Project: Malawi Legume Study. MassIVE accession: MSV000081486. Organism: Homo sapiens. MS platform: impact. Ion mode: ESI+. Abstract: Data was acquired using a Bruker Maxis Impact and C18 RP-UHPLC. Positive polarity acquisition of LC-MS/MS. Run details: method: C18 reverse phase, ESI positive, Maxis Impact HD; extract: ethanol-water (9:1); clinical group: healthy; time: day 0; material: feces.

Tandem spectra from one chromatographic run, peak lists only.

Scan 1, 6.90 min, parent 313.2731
85.1029 (6), 86.1051 (5), 136.0062 (8), 139.0340 (7), 139.1089 (7), 149.0575 (7), 152.1500 (6), 239.2395 (8), 240.0902 (7), 253.0282 (5), 272.7936 (7), 275.2753 (6), 311.2578 (9), 311.6703 (6), 313.2763 (100)

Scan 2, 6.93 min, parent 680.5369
231.1432 (5), 350.2579 (14), 350.7599 (6), 353.2663 (100), 354.2694 (14), 515.3986 (9), 515.8989 (5)

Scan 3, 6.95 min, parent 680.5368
231.1428 (5), 350.2583 (14), 350.7599 (7), 353.2660 (100), 354.2690 (16), 515.3975 (10), 515.8992 (6)

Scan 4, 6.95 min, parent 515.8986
112.0276 (19), 223.0492 (9), 231.1423 (13), 313.2045 (5), 331.2142 (9), 350.2570 (100), 350.7595 (49), 351.2608 (9), 351.7602 (4)

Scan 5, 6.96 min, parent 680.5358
231.1430 (10), 350.2588 (21), 350.7614 (7), 353.2663 (100), 354.2684 (13), 515.3987 (12), 515.8997 (6)

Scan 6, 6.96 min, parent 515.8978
112.0288 (13), 223.0459 (8), 231.1428 (15), 331.2156 (13), 350.2577 (100), 350.7612 (41), 351.2640 (18), 353.7125 (5), 370.7665 (5)

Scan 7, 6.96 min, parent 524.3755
104.1089 (23), 105.1084 (4), 106.0536 (4), 124.9987 (7), 173.0241 (4), 184.0455 (4), 184.0729 (76), 208.9963 (3), 341.3047 (24), 358.2452 (12), 359.2484 (7), 359.7425 (3), 360.2440 (13), 360.7448 (5), 403.2091 (4), 421.2682 (5), 522.3568 (6), 524.3704 (100)

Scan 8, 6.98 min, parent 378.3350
95.0828 (7), 109.0623 (6), 117.0675 (8), 174.9887 (7), 205.1084 (6), 208.9722 (5), 213.0976 (5), 311.0996 (5), 311.1943 (23), 329.1908 (9), 330.2021 (5), 331.2335 (6), 336.2105 (5), 341.2133 (7), 360.2168 (8), 370.7773 (7), 376.3208 (14), 378.3363 (100)

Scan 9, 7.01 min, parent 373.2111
131.0020 (10), 150.1338 (8), 153.0118 (8), 162.0523 (12), 167.0242 (9), 185.8402 (8), 201.1284 (9), 231.1413 (8), 313.2034 (8), 318.7575 (8), 331.2164 (16), 341.2507 (11), 349.8475 (11), 350.2614 (65), 350.7575 (26), 351.2600 (19), 357.0431 (7), 373.2116 (100)

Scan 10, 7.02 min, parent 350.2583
112.0280 (19), 131.0025 (7), 149.0109 (11), 167.0160 (4), 218.1778 (3), 223.0469 (10), 231.1470 (8), 239.2392 (5), 257.2533 (3), 295.1898 (6), 313.2064 (13), 313.2802 (5), 314.2016 (4), 314.2890 (4), 331.2156 (46), 332.1659 (3), 332.2176 (11), 350.2576 (100)

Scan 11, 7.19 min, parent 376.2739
97.1050 (7), 99.0684 (5), 131.0014 (10), 149.0143 (15), 167.0225 (6), 171.0195 (6), 207.1301 (6), 223.0482 (7), 227.2032 (5), 244.1574 (8), 265.2493 (13), 293.1678 (5), 321.2119 (6), 335.1673 (5), 339.2224 (37), 339.2888 (10), 340.2255 (7), 376.2735 (100)

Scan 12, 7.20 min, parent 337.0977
110.9838 (81), 155.0002 (40), 157.0154 (67), 171.0094 (35), 174.9926 (90), 179.0407 (37), 179.9716 (35), 195.0627 (40), 207.1380 (38), 239.0569 (73), 253.1109 (52), 254.2474 (46), 257.0631 (35), 273.8457 (50), 291.2655 (35), 295.1218 (38), 335.1850 (100), 335.2746 (52)

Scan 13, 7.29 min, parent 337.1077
146.9892 (6), 159.0091 (5), 167.0260 (6), 182.0152 (6), 203.0184 (5), 251.0601 (10), 276.0680 (6), 288.1524 (5), 290.8842 (9), 295.0781 (7), 335.2466 (6), 337.1034 (100)

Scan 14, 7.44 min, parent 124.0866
95.0612 (8), 124.0859 (100)

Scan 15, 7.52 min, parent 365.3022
149.0233 (4), 184.0685 (4), 226.9588 (5), 230.0518 (5), 244.8252 (4), 301.2256 (3), 341.1635 (3), 363.2657 (9), 365.3055 (100)

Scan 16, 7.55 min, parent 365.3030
82.0280 (4), 85.0312 (7), 90.9748 (4), 95.0844 (3), 131.8326 (4), 191.1831 (5), 218.7668 (3), 256.0202 (4), 277.0892 (6), 279.0858 (4), 340.2159 (10), 347.1549 (4), 357.2315 (13), 358.2398 (3), 361.8329 (3), 363.2546 (3), 363.2831 (4), 365.3001 (100)

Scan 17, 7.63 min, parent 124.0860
83.0616 (6), 84.0552 (6), 124.0860 (100)

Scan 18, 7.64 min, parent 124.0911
84.0475 (100), 107.0341 (45), 116.9605 (64)

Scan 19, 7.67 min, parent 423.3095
97.0989 (7), 112.1184 (6), 113.0231 (6), 173.0127 (7), 173.1350 (6), 221.0493 (7), 233.1985 (6), 254.0921 (9), 285.8103 (12), 301.1432 (6), 323.1152 (7), 382.2259 (8), 395.7756 (15), 408.3894 (6), 421.2010 (10), 421.2609 (12), 421.2934 (21), 423.3071 (100)

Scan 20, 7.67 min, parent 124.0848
97.0748 (4), 122.0910 (5), 124.0866 (100)

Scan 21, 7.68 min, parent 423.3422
99.1139 (3), 134.8916 (4), 155.0066 (10), 157.0109 (4), 184.8886 (4), 198.9645 (4), 202.0370 (4), 227.1197 (5), 241.1713 (6), 254.0449 (6), 292.2162 (5), 353.2418 (14), 366.1577 (4), 385.2288 (7), 387.2060 (5), 421.2287 (10), 421.3019 (11), 423.3425 (100)

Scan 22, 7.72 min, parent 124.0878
107.0598 (5), 122.0818 (5), 124.0866 (100)

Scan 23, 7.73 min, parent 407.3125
95.0856 (5), 120.9882 (4), 168.0308 (4), 175.1125 (5), 184.0701 (8), 214.9797 (4), 242.2655 (6), 284.1011 (4), 292.9525 (4), 295.0046 (6), 335.3431 (4), 353.0450 (5), 364.9346 (4), 401.8461 (6), 403.0385 (5), 407.3134 (100)

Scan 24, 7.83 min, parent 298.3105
80.9488 (8), 184.8737 (12), 221.1359 (9), 226.9451 (8), 235.1224 (9), 236.1361 (11), 256.9186 (6), 257.2270 (6), 257.2603 (15), 258.8904 (11), 261.2493 (7), 282.8180 (5), 298.3133 (100)

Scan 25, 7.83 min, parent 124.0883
74.9415 (4), 80.0483 (6), 83.0611 (16), 107.0616 (5), 115.9651 (4), 116.9717 (11), 124.0864 (100)

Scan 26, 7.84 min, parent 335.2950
97.1019 (57), 109.0998 (66), 151.1511 (100), 171.0221 (63), 172.0812 (63), 204.0492 (89), 210.1833 (63), 265.2098 (54), 293.2275 (74), 317.2889 (51), 320.8678 (46), 333.3397 (60)

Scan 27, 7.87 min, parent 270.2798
85.1029 (11), 132.9840 (7), 151.1115 (8), 184.8882 (8), 188.8595 (6), 193.9920 (8), 252.1417 (9), 270.2769 (100)

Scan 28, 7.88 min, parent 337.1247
81.0721 (61), 95.0872 (90), 110.1027 (84), 121.0992 (81), 138.9044 (55), 167.9247 (58), 211.2073 (61), 290.1591 (100), 294.2243 (52), 317.3020 (65), 318.9920 (71), 335.1934 (90)

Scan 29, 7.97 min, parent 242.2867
85.0970 (66), 107.9633 (48), 127.0691 (39), 130.9710 (57), 166.0301 (39), 167.9902 (80), 184.8651 (100), 184.8881 (75), 192.8768 (43), 202.1281 (80), 203.0462 (48), 225.8903 (45)

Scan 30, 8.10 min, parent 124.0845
83.0606 (3), 116.9711 (3), 119.9599 (3), 124.0863 (100)
